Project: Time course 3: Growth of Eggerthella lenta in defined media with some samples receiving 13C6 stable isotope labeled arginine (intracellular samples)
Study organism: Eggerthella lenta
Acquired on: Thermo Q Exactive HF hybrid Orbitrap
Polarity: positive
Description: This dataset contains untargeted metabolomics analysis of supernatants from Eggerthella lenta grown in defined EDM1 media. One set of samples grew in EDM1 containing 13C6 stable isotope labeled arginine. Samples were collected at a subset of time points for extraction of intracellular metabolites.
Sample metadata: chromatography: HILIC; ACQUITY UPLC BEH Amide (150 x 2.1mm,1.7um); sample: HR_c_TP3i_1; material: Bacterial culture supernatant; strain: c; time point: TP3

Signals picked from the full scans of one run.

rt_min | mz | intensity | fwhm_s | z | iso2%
1.04 | 70.0652 | 6.7e5 | 5 | - | -
1.04 | 122.9641 | 2.5e5 | 5 | - | -
1.05 | 274.2015 | 6.2e5 | 2 | - | -
1.05 | 111.9685 | 6.0e5 | 5 | - | -
1.05 | 112.9560 | 5.6e5 | 5 | - | -
1.05 | 141.0912 | 5.3e5 | 3 | - | -
1.05 | 244.8671 | 5.2e5 | 3 | - | -
1.05 | 100.9569 | 5.0e5 | 4 | - | -
1.05 | 98.9722 | 4.9e5 | 5 | - | -
1.05 | 96.9610 | 4.4e5 | 6 | - | -
1.05 | 96.9720 | 4.4e5 | 5 | - | -
1.05 | 182.9622 | 4.3e5 | 3 | - | -
1.05 | 248.8624 | 3.8e5 | 3 | - | -
1.05 | 316.7972 | 3.2e5 | 3 | - | -
1.05 | 88.9321 | 3.1e5 | 18 | - | -
1.05 | 314.0147 | 3.0e5 | 3 | - | -
1.05 | 300.8977 | 2.9e5 | 4 | - | -
1.05 | 394.7935 | 2.8e5 | 3 | - | -
1.05 | 71.9710 | 2.8e5 | 3 | - | -
1.05 | 141.9895 | 2.5e5 | 6 | - | -
1.05 | 432.8231 | 2.5e5 | 3 | - | -
1.05 | 141.9505 | 2.5e5 | 3 | - | -
1.05 | 154.9670 | 2.3e5 | 3 | - | -
1.05 | 390.7976 | 2.3e5 | 3 | - | -
1.05 | 318.2278 | 2.2e5 | 4 | - | -
1.05 | 130.9666 | 2.0e5 | 4 | - | -
1.05 | 117.9798 | 2.0e5 | 3 | - | -
1.05 | 272.9026 | 1.9e5 | 4 | - | -
1.06 | 214.1460 | 6.5e5 | 7 | - | -
1.06 | 215.1278 | 6.1e5 | 2 | - | -
1.06 | 141.9536 | 5.7e5 | 5 | - | -
1.06 | 224.1860 | 5.1e5 | 3 | - | -
1.06 | 107.0856 | 4.4e5 | 3 | - | -
1.06 | 135.0806 | 4.4e5 | 3 | - | -
1.06 | 366.7986 | 4.2e5 | 3 | - | -
1.06 | 98.9693 | 3.9e5 | 5 | - | -
1.06 | 138.0916 | 3.7e5 | 5 | - | -
1.06 | 104.9591 | 3.0e5 | 3 | - | -
1.06 | 137.0963 | 2.8e5 | 6 | - | -
1.06 | 89.9400 | 2.8e5 | 5 | - | -
1.06 | 113.0598 | 2.6e5 | 5 | - | -
1.06 | 287.2696 | 2.6e5 | 3 | - | -
1.06 | 435.8205 | 2.6e5 | 3 | - | -
1.06 | 107.0704 | 2.2e5 | 8 | - | -
1.06 | 147.9522 | 2.1e5 | 3 | - | -
1.06 | 131.1181 | 1.7e5 | 3 | - | -
1.06 | 99.0442 | 1.6e5 | 4 | - | -
1.06 | 114.9642 | 1.6e5 | 7 | - | -
1.06 | 155.9744 | 1.5e5 | 3 | - | -
1.07 | 328.1209 | 6.3e5 | 3 | - | -
1.07 | 368.3161 | 5.2e5 | 3 | - | -
1.07 | 115.0755 | 5.0e5 | 4 | - | -
1.07 | 413.3741 | 3.0e5 | 3 | - | -
1.07 | 139.1120 | 2.7e5 | 5 | - | -
1.07 | 116.9518 | 2.5e5 | 3 | - | -
1.07 | 133.1013 | 2.2e5 | 3 | - | -
1.07 | 160.9646 | 2.0e5 | 3 | - | -
1.07 | 182.9730 | 1.7e5 | 3 | - | -
1.08 | 105.0700 | 3.1e5 | 4 | - | -
1.08 | 280.2636 | 2.9e5 | 3 | - | -
1.08 | 95.0493 | 2.7e5 | 11 | - | -
1.08 | 93.0700 | 1.7e5 | 5 | - | -
1.09 | 656.4592 | 6.7e5 | 2 | - | -
1.09 | 182.9950 | 4.1e5 | 27 | - | -
1.09 | 183.9853 | 2.9e5 | 6 | - | -
1.09 | 255.1593 | 2.8e5 | 4 | - | -
1.09 | 454.3741 | 2.4e5 | 5 | - | -
1.10 | 714.5010 | 6.7e5 | 2 | 2 | -
1.10 | 183.1020 | 6.1e5 | 3 | - | -
1.10 | 217.1715 | 5.4e5 | 2 | - | -
1.10 | 692.4880 | 5.0e5 | 3 | - | -
1.10 | 246.1706 | 4.9e5 | 4 | - | -
1.10 | 152.1072 | 4.6e5 | 3 | - | -
1.10 | 211.1332 | 3.6e5 | 3 | - | -
1.10 | 185.9837 | 2.7e5 | 28 | - | -
1.10 | 229.1440 | 2.3e5 | 2 | - | -
1.10 | 336.2385 | 2.1e5 | 2 | - | -
1.10 | 137.9877 | 2.1e5 | 16 | - | -
1.10 | 139.9976 | 1.9e5 | 5 | - | -
1.10 | 185.1173 | 1.4e5 | 4 | - | -
1.11 | 463.3430 | 6.4e5 | 2 | - | -
1.11 | 312.3628 | 6.4e5 | 2 | - | -
1.11 | 368.4255 | 6.3e5 | 2 | - | -
1.11 | 854.5772 | 6.3e5 | 1 | 2 | -
1.11 | 227.1643 | 6.3e5 | 2 | - | -
1.11 | 386.3268 | 5.9e5 | 2 | - | -
1.11 | 233.1670 | 5.4e5 | 2 | - | -
1.11 | 242.1755 | 5.4e5 | 2 | - | -
1.11 | 876.5898 | 5.3e5 | 2 | 2 | -
1.11 | 352.3215 | 5.2e5 | 6 | - | -
1.11 | 745.5148 | 5.2e5 | 1 | - | -
1.11 | 846.5798 | 5.1e5 | 1 | 2 | -
1.11 | 492.3643 | 4.7e5 | 1 | - | -
1.11 | 307.2482 | 4.4e5 | 2 | - | -
1.11 | 869.0938 | 4.0e5 | 2 | - | -
1.11 | 833.5666 | 3.9e5 | 2 | - | -
1.11 | 352.2335 | 2.8e5 | 2 | - | -
1.11 | 99.0806 | 2.6e5 | 6 | - | -
1.11 | 209.1539 | 2.5e5 | 3 | - | -
1.11 | 111.0806 | 2.1e5 | 6 | - | -
1.11 | 139.0755 | 1.8e5 | 5 | - | -
1.11 | 99.0134 | 1.7e5 | 5 | - | -
1.11 | 408.7878 | 1.4e5 | 5 | - | -
1.11 | 381.3116 | 6.4e5 | 2 | - | -
1.11 | 120.0558 | 5.3e5 | 1 | - | -
1.11 | 128.1072 | 5.0e5 | 2 | - | -
1.11 | 117.0911 | 4.5e5 | 3 | - | -
1.11 | 84.0809 | 3.7e5 | 13 | - | -
1.11 | 111.0204 | 3.4e5 | 5 | - | -
1.11 | 77.9989 | 2.5e5 | 5 | - | -
1.11 | 100.5101 | 2.3e5 | 5 | - | -
1.11 | 228.1600 | 1.9e5 | 3 | - | -
1.11 | 182.1906 | 1.8e5 | 2 | - | -
1.12 | 99.5124 | 6.1e5 | 6 | - | -
1.12 | 209.1384 | 5.4e5 | 2 | - | -
1.12 | 163.9908 | 4.8e5 | 3 | - | -
1.12 | 97.5145 | 4.7e5 | 2 | - | -
1.12 | 430.3894 | 4.5e5 | 2 | - | -
1.12 | 130.1593 | 4.2e5 | 4 | - | -
1.12 | 87.0042 | 4.0e5 | 3 | - | -
1.12 | 178.1078 | 3.6e5 | 2 | - | -
1.12 | 313.3214 | 3.6e5 | 2 | - | -
1.12 | 184.5399 | 3.0e5 | 4 | - | -
1.12 | 330.3008 | 2.3e5 | 2 | - | -
1.12 | 125.0599 | 2.2e5 | 2 | - | -
1.12 | 549.0656 | 2.1e5 | 2 | - | -
1.12 | 208.1700 | 2.0e5 | 3 | - | -
1.12 | 115.1231 | 1.4e5 | 13 | - | -
1.13 | 198.0526 | 5.0e5 | 2 | - | -
1.13 | 114.0551 | 4.4e5 | 9 | - | -
1.13 | 111.0442 | 4.1e5 | 2 | - | -
1.13 | 453.3695 | 3.9e5 | 2 | - | -
1.13 | 314.3058 | 3.6e5 | 7 | - | -
1.13 | 131.1069 | 3.1e5 | 2 | - | -
1.13 | 128.0708 | 2.5e5 | 16 | - | -
1.13 | 170.0272 | 2.4e5 | 11 | - | -
1.13 | 609.4015 | 2.3e5 | 2 | - | -
1.13 | 112.0758 | 1.9e5 | 4 | - | -
1.13 | 184.1336 | 1.7e5 | 7 | - | -
1.13 | 356.0444 | 1.6e5 | 7 | - | -
1.13 | 164.1364 | 1.4e5 | 8 | - | -
1.13 | 160.9697 | 1.4e5 | 9 | - | -
1.13 | 141.9274 | 1.4e5 | 7 | - | -
1.13 | 218.2120 | 1.3e5 | 5 | - | -
1.14 | 223.1547 | 4.3e5 | 4 | - | -
1.14 | 180.1598 | 2.0e5 | 8 | - | -
1.14 | 144.0657 | 1.2e5 | 5 | - | -
1.15 | 86.0601 | 2.1e5 | 18 | - | -
1.15 | 166.0979 | 2.0e5 | 3 | - | -
1.15 | 247.0540 | 1.4e5 | 2 | - | -
1.15 | 120.1036 | 1.3e5 | 10 | - | -
1.16 | 214.9724 | 3.8e5 | 9 | - | -
1.16 | 213.2124 | 3.7e5 | 4 | - | -
1.16 | 105.0449 | 3.3e5 | 10 | - | -
1.16 | 144.9754 | 2.8e5 | 11 | - | -
1.16 | 186.1129 | 1.3e5 | 3 | - | -
1.16 | 94.0653 | 1.1e5 | 11 | - | -
1.16 | 104.0707 | 1.0e5 | 20 | - | -
1.16 | 245.1142 | 6.8e4 | 2 | - | -
1.16 | 198.1493 | 4.6e5 | 3 | - | -
1.16 | 325.2489 | 4.4e5 | 4 | - | -
1.16 | 216.1599 | 4.0e5 | 3 | - | -
1.16 | 90.0551 | 3.9e5 | 28 | - | -
1.16 | 144.9890 | 2.8e5 | 24 | - | -
1.16 | 182.1541 | 1.4e5 | 2 | - | -
1.16 | 136.0759 | 1.1e5 | 20 | - | -
1.16 | 540.7250 | 1.1e5 | 6 | - | -
1.16 | 370.3068 | 9.7e4 | 3 | - | -
1.16 | 373.8876 | 9.6e4 | 3 | - | -
1.16 | 173.9851 | 9.6e4 | 6 | - | -
1.16 | 187.1520 | 6.3e4 | 22 | - | -
1.17 | 286.2744 | 6.0e5 | 7 | 1 | -
1.17 | 355.8768 | 3.2e5 | 4 | - | -
1.17 | 192.1383 | 2.9e5 | 192 | - | -
1.17 | 120.0810 | 2.9e5 | 37 | - | -
1.17 | 198.1769 | 2.5e5 | 5 | - | -
1.17 | 140.9668 | 1.4e5 | 10 | - | -
1.17 | 222.1491 | 1.3e5 | 2 | - | -
1.17 | 501.8068 | 1.1e5 | 4 | - | -
1.17 | 197.1675 | 1.0e5 | 9 | - | -
1.17 | 144.9502 | 9.6e4 | 21 | - | -
1.17 | 394.9080 | 8.3e4 | 2 | - | -
1.17 | 89.1074 | 7.4e4 | 6 | - | -
1.18 | 131.9300 | 2.7e5 | 9 | - | -
1.18 | 133.9270 | 1.1e5 | 7 | - | -
1.19 | 128.9510 | 5.6e5 | 13 | - | -
1.19 | 404.8166 | 1.5e5 | 5 | - | -
1.19 | 235.9137 | 1.5e5 | 9 | - | -
1.19 | 147.9522 | 1.5e5 | 12 | - | -
1.19 | 147.9776 | 1.2e5 | 13 | - | -
1.19 | 235.0263 | 1.1e5 | 8 | - | -
1.19 | 176.9598 | 8.7e4 | 6 | - | -
1.19 | 437.8156 | 8.7e4 | 7 | - | -
1.19 | 126.0916 | 8.1e4 | 3 | - | -
1.19 | 172.1530 | 7.9e4 | 3 | - | -
1.20 | 172.9567 | 6.3e5 | 9 | - | -
1.20 | 538.7239 | 6.3e5 | 6 | 1 | -
1.20 | 299.9131 | 5.6e5 | 6 | - | -
1.20 | 327.9186 | 4.2e5 | 9 | - | -
1.20 | 154.9904 | 3.3e5 | 8 | - | -
1.20 | 129.9588 | 2.8e5 | 34 | - | -
1.20 | 130.9667 | 2.4e5 | 9 | - | -
1.20 | 318.8869 | 2.2e5 | 7 | - | -
1.20 | 432.8228 | 2.1e5 | 7 | - | -
1.20 | 233.9152 | 2.0e5 | 7 | - | -
1.20 | 174.9534 | 1.8e5 | 9 | - | -
1.20 | 71.9710 | 1.8e5 | 7 | - | -
1.20 | 536.7282 | 1.7e5 | 6 | - | -
1.20 | 390.7977 | 1.6e5 | 8 | - | -
1.20 | 111.9846 | 1.4e5 | 10 | - | -
1.20 | 115.9795 | 1.3e5 | 9 | - | -
1.20 | 99.0130 | 1.3e5 | 5 | - | -
1.20 | 127.9795 | 1.2e5 | 6 | - | -
1.20 | 146.9735 | 1.2e5 | 9 | - | -
1.20 | 360.8208 | 1.2e5 | 9 | - | -
1.20 | 99.9691 | 1.2e5 | 2 | - | -
1.20 | 146.9873 | 1.1e5 | 28 | - | -
1.20 | 197.9801 | 9.8e4 | 7 | - | -
1.20 | 293.8829 | 9.8e4 | 6 | - | -
1.20 | 146.9884 | 9.7e4 | 4 | - | -
1.20 | 297.9173 | 9.4e4 | 4 | - | -
1.20 | 394.7939 | 9.0e4 | 8 | - | -
1.20 | 177.9801 | 8.9e4 | 2 | - | -
1.20 | 403.8294 | 8.2e4 | 4 | - | -
1.20 | 390.8379 | 7.6e4 | 4 | - | -
1.20 | 82.2276 | 7.5e4 | 5 | - | -
1.20 | 579.7499 | 7.2e4 | 4 | - | -
1.21 | 160.9647 | 3.9e5 | 7 | - | -
1.21 | 158.9490 | 3.7e5 | 7 | - | -
1.21 | 224.0124 | 3.0e5 | 43 | - | -
1.21 | 201.9916 | 3.0e5 | 7 | - | -
1.21 | 405.8246 | 2.9e5 | 7 | - | -
1.21 | 378.8136 | 2.7e5 | 5 | - | -
1.21 | 357.8238 | 2.4e5 | 7 | - | -
1.21 | 275.2331 | 1.8e5 | 6 | - | -
1.21 | 258.8861 | 1.7e5 | 5 | - | -
1.21 | 197.0014 | 1.6e5 | 8 | - | -
1.21 | 226.0123 | 1.6e5 | 5 | - | -
1.21 | 127.9678 | 1.4e5 | 11 | - | -
1.21 | 71.9723 | 1.4e5 | 8 | - | -
1.21 | 537.7272 | 1.3e5 | 5 | - | -
1.21 | 277.8606 | 1.3e5 | 6 | - | -
1.21 | 175.1192 | 1.2e5 | 9 | - | -
1.21 | 304.9029 | 1.2e5 | 9 | - | -
1.21 | 187.9849 | 1.2e5 | 22 | - | -
1.21 | 114.1279 | 1.1e5 | 5 | - | -
1.21 | 362.8028 | 1.0e5 | 7 | - | -
1.21 | 70.9420 | 1.0e5 | 28 | - | -
1.21 | 228.0083 | 9.6e4 | 17 | - | -
1.21 | 201.8654 | 8.5e4 | 3 | - | -
1.21 | 84.0445 | 7.4e4 | 6 | - | -
1.22 | 306.9022 | 1.8e5 | 10 | - | -
1.22 | 77.9989 | 1.4e5 | 5 | - | -
1.22 | 314.8503 | 8.5e4 | 9 | - | -
1.22 | 254.0472 | 8.1e4 | 2 | - | -
1.22 | 364.7980 | 5.5e5 | 8 | - | -
1.22 | 332.9114 | 2.7e5 | 10 | - | -
1.22 | 431.8244 | 2.4e5 | 8 | - | -
1.22 | 366.7986 | 2.4e5 | 7 | - | -
1.22 | 336.8031 | 2.1e5 | 4 | - | -
1.22 | 435.8203 | 1.7e5 | 8 | - | -
1.22 | 407.8246 | 1.6e5 | 7 | - | -
1.22 | 391.7964 | 1.4e5 | 6 | - | -
1.22 | 109.0225 | 1.4e5 | 6 | - | -
1.22 | 276.8971 | 1.3e5 | 7 | - | -
1.22 | 272.9027 | 1.3e5 | 21 | - | -
1.22 | 363.7898 | 1.2e5 | 4 | - | -
1.22 | 651.6807 | 1.2e5 | 9 | - | -
1.22 | 245.8657 | 1.2e5 | 9 | - | -
1.22 | 437.7966 | 1.1e5 | 4 | - | -
1.22 | 201.9763 | 1.1e5 | 7 | - | -
1.22 | 290.8876 | 1.1e5 | 6 | - | -
1.23 | 99.5124 | 4.7e5 | 6 | - | -
1.23 | 464.7230 | 4.5e5 | 5 | - | -
1.23 | 137.0002 | 3.4e5 | 34 | - | -
1.23 | 97.5145 | 2.7e5 | 4 | - | -
1.23 | 163.9908 | 2.6e5 | 5 | - | -
1.23 | 505.7499 | 2.5e5 | 4 | - | -
1.23 | 377.9362 | 2.4e5 | 2 | - | -
1.23 | 140.1265 | 1.9e5 | 30 | - | -
1.23 | 87.0042 | 1.7e5 | 4 | - | -
1.23 | 98.0137 | 1.6e5 | 3 | - | -
1.23 | 99.9692 | 1.5e5 | 5 | - | -
1.23 | 248.8629 | 1.4e5 | 10 | - | -
1.23 | 126.9677 | 1.4e5 | 22 | - | -
1.23 | 143.9811 | 1.3e5 | 29 | - | -
1.23 | 163.9652 | 1.3e5 | 23 | - | -
1.23 | 266.2593 | 1.1e5 | 9 | - | -
1.23 | 368.7941 | 1.0e5 | 5 | - | -
1.23 | 393.7954 | 9.8e4 | 8 | - | -
1.23 | 331.9154 | 9.4e4 | 6 | - | -
1.23 | 243.2075 | 8.9e4 | 4 | - | -
1.23 | 400.8458 | 8.6e4 | 4 | - | -
1.23 | 158.0966 | 7.9e4 | 45 | - | -
1.23 | 144.9513 | 7.3e4 | 9 | - | -
1.23 | 188.0011 | 7.3e4 | 4 | - | -
1.23 | 363.8015 | 7.2e4 | 3 | - | -
1.23 | 262.8776 | 6.8e4 | 6 | - | -
1.24 | 89.5069 | 6.3e5 | 4 | - | -
1.24 | 111.0204 | 3.8e5 | 5 | - | -
1.24 | 359.9466 | 2.6e5 | 3 | - | -
1.24 | 316.7974 | 2.0e5 | 6 | - | -
1.24 | 110.5219 | 1.5e5 | 5 | - | -
1.24 | 117.9799 | 1.4e5 | 9 | - | -
1.24 | 313.9291 | 1.4e5 | 21 | - | -
1.24 | 462.7276 | 1.4e5 | 6 | - | -
1.24 | 116.9518 | 1.2e5 | 20 | - | -
1.24 | 122.9641 | 1.0e5 | 5 | - | -
1.24 | 97.9726 | 1.0e5 | 4 | - | -
1.24 | 144.1385 | 9.5e4 | 31 | - | -
1.24 | 259.8944 | 8.7e4 | 5 | - | -
1.24 | 210.1708 | 8.3e4 | 3 | - | -
1.24 | 117.9597 | 8.3e4 | 9 | - | -
1.24 | 409.8206 | 7.6e4 | 2 | - | -
1.24 | 220.1704 | 7.4e4 | 31 | - | -
1.25 | 182.9778 | 4.2e5 | 13 | - | -
1.25 | 96.0809 | 3.4e5 | 11 | - | -
1.25 | 400.9734 | 3.2e5 | 3 | - | -
1.25 | 198.1769 | 2.7e5 | 6 | - | -
1.25 | 114.0689 | 2.5e5 | 9 | - | -
1.25 | 144.9767 | 2.4e5 | 8 | - | -
1.25 | 240.0321 | 2.3e5 | 2 | - | -
1.25 | 99.0139 | 2.1e5 | 4 | - | -
1.25 | 232.0272 | 1.4e5 | 3 | - | -
1.25 | 309.2539 | 1.2e5 | 4 | - | -
1.25 | 174.1280 | 1.1e5 | 28 | - | -
1.25 | 247.8645 | 1.1e5 | 8 | - | -
1.25 | 118.9675 | 1.1e5 | 11 | - | -
1.25 | 455.3457 | 8.0e4 | 2 | - | -
1.25 | 98.0714 | 7.7e4 | 10 | - | -
1.26 | 114.0864 | 5.7e5 | 4 | - | -
1.26 | 141.9524 | 4.6e5 | 14 | - | -
1.26 | 140.1072 | 3.3e5 | 6 | - | -
1.26 | 448.3382 | 2.2e5 | 3 | - | -
1.26 | 221.2020 | 2.1e5 | 8 | - | -
1.26 | 112.0181 | 1.3e5 | 35 | - | -
1.27 | 169.1702 | 2.4e5 | 16 | - | -
1.27 | 209.1382 | 2.3e5 | 4 | - | -
1.27 | 470.8531 | 1.2e5 | 3 | - | -
1.27 | 744.5100 | 1.0e5 | 2 | - | -
1.27 | 143.1544 | 8.8e4 | 18 | - | -
1.27 | 73.0843 | 6.7e4 | 15 | - | -
1.28 | 114.1128 | 2.5e5 | 3 | - | -
1.28 | 114.0849 | 2.4e5 | 7 | - | -
1.28 | 133.0762 | 1.9e5 | 4 | - | -
1.28 | 212.2121 | 1.9e5 | 16 | - | -
1.28 | 767.0247 | 1.4e5 | 2 | - | -
1.28 | 154.9671 | 1.4e5 | 10 | - | -
1.28 | 115.0974 | 1.4e5 | 5 | - | -
1.28 | 766.5237 | 9.3e4 | 4 | - | -
1.28 | 810.5502 | 8.6e4 | 6 | 2 | -
1.28 | 113.0711 | 8.6e4 | 15 | - | -
1.28 | 193.1701 | 4.2e5 | 18 | 1 | -
1.28 | 196.1593 | 2.4e5 | 34 | - | -
1.28 | 114.1143 | 2.1e5 | 3 | - | -
1.28 | 789.0389 | 8.1e4 | 4 | - | -
1.28 | 492.3640 | 7.7e4 | 2 | - | -
1.28 | 144.9913 | 7.0e4 | 4 | - | -
1.29 | 272.2223 | 4.7e5 | 2 | - | -
1.29 | 214.0336 | 4.2e5 | 20 | - | -
1.29 | 254.2118 | 1.7e5 | 2 | - | -
1.29 | 182.9391 | 1.2e5 | 26 | - | -
1.29 | 87.0999 | 8.7e4 | 21 | - | -
1.29 | 381.3116 | 8.7e4 | 3 | - | -
1.31 | 114.1149 | 1.8e5 | 7 | - | -
1.32 | 212.0008 | 5.9e5 | 2 | - | -
1.32 | 258.2066 | 2.2e5 | 3 | - | -
1.32 | 217.0976 | 5.7e4 | 3 | - | -
1.34 | 74.0602 | 2.7e5 | 11 | - | -
1.34 | 291.9993 | 1.7e5 | 3 | - | -
1.34 | 373.8872 | 1.3e5 | 6 | - | -
1.34 | 248.9777 | 1.0e5 | 4 | - | -
1.34 | 110.5219 | 9.2e4 | 11 | - | -
1.34 | 449.8146 | 9.0e4 | 20 | - | -
1.34 | 98.0602 | 8.1e4 | 21 | - | -
1.34 | 113.7493 | 5.0e4 | 3 | - | -
1.35 | 339.1370 | 6.3e5 | 2 | - | -
1.35 | 180.1748 | 3.3e5 | 2 | - | -
1.35 | 355.8766 | 2.9e5 | 7 | - | -
1.35 | 61.0468 | 2.3e5 | 2 | - | -
1.35 | 208.1699 | 2.1e5 | 3 | - | -
1.35 | 209.9460 | 1.9e5 | 8 | - | -
1.35 | 298.1101 | 1.9e5 | 2 | - | -
1.35 | 227.1647 | 1.6e5 | 2 | - | -
1.35 | 408.7880 | 1.4e5 | 14 | - | -
1.35 | 464.8911 | 1.3e5 | 2 | - | -
1.35 | 501.8070 | 1.2e5 | 6 | - | -
1.35 | 394.9078 | 1.2e5 | 3 | - | -
1.35 | 115.9595 | 1.1e5 | 6 | - | -
1.35 | 84.0446 | 7.0e4 | 11 | - | -
1.35 | 156.9861 | 6.6e4 | 5 | - | -
1.35 | 356.0444 | 5.9e4 | 12 | - | -
1.35 | 118.1228 | 4.6e4 | 13 | - | -
1.36 | 341.9242 | 2.1e5 | 27 | - | -
1.36 | 330.3007 | 1.3e5 | 7 | - | -
1.36 | 327.1741 | 1.2e5 | 10 | - | -
1.36 | 93.0739 | 8.6e4 | 12 | - | -
1.36 | 172.0971 | 8.4e4 | 4 | - | -
1.36 | 213.1970 | 7.9e4 | 24 | - | -
1.36 | 133.9271 | 7.4e4 | 16 | - | -
